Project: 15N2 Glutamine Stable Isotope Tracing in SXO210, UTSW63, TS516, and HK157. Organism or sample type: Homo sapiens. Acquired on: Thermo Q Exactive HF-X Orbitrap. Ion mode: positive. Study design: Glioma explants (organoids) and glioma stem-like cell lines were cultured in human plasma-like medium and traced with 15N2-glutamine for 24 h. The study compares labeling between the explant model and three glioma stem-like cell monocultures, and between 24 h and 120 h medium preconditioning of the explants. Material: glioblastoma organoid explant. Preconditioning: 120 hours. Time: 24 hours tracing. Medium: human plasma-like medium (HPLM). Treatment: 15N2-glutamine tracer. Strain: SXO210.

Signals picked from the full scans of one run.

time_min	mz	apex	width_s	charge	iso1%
5.87	100.112	1.2e7	6	1	3
5.87	220.117	1.8e6	7	-	-
5.91	74.096	1.0e7	6	-	-
5.93	164.092	5.5e6	7	1	4
5.95	170.129	8.3e6	8	1	3
5.95	83.060	3.7e6	8	-	-
5.97	74.097	2.2e7	5	1	3
5.97	115.123	2.7e6	6	1	3
6.01	118.123	3.2e7	7	-	-
6.01	74.097	2.4e7	5	1	3
6.01	132.102	1.1e7	7	-	-
6.03	248.149	4.0e7	9	1	9
6.05	118.086	2.0e7	6	-	-
6.05	74.097	2.0e7	8	1	4
6.07	181.028	4.8e6	10	-	-
6.07	83.060	4.5e6	8	-	-
6.09	118.086	1.2e7	6	-	-
6.09	150.112	2.9e6	15	-	-
6.16	83.061	3.6e6	5	-	-
6.16	90.091	1.8e6	41	-	-
6.20	83.061	3.5e6	5	-	-
6.26	205.097	2.6e6	10	1	6
6.28	188.071	2.6e6	10	1	6
6.28	95.060	1.9e6	58	-	-
6.30	150.059	4.1e6	8	1	2
6.32	181.029	7.2e6	15	-	-
6.34	83.061	3.9e6	14	-	-
6.41	129.102	4.4e6	9	1	2
6.45	74.097	5.1e6	6	-	-
6.47	204.995	1.9e6	64	-	-
6.47	144.928	1.8e6	32	-	-
6.47	128.953	1.5e6	42	-	-
6.53	150.113	6.4e6	25	-	-
6.53	116.071	2.8e6	3	-	-
6.53	113.107	2.5e6	7	1	4
6.59	74.097	1.1e7	9	1	3
6.59	181.029	9.9e6	16	-	-
6.61	116.071	7.2e7	6	1	0
6.61	70.065	2.6e6	5	1	7
6.61	72.081	2.0e6	5	1	3
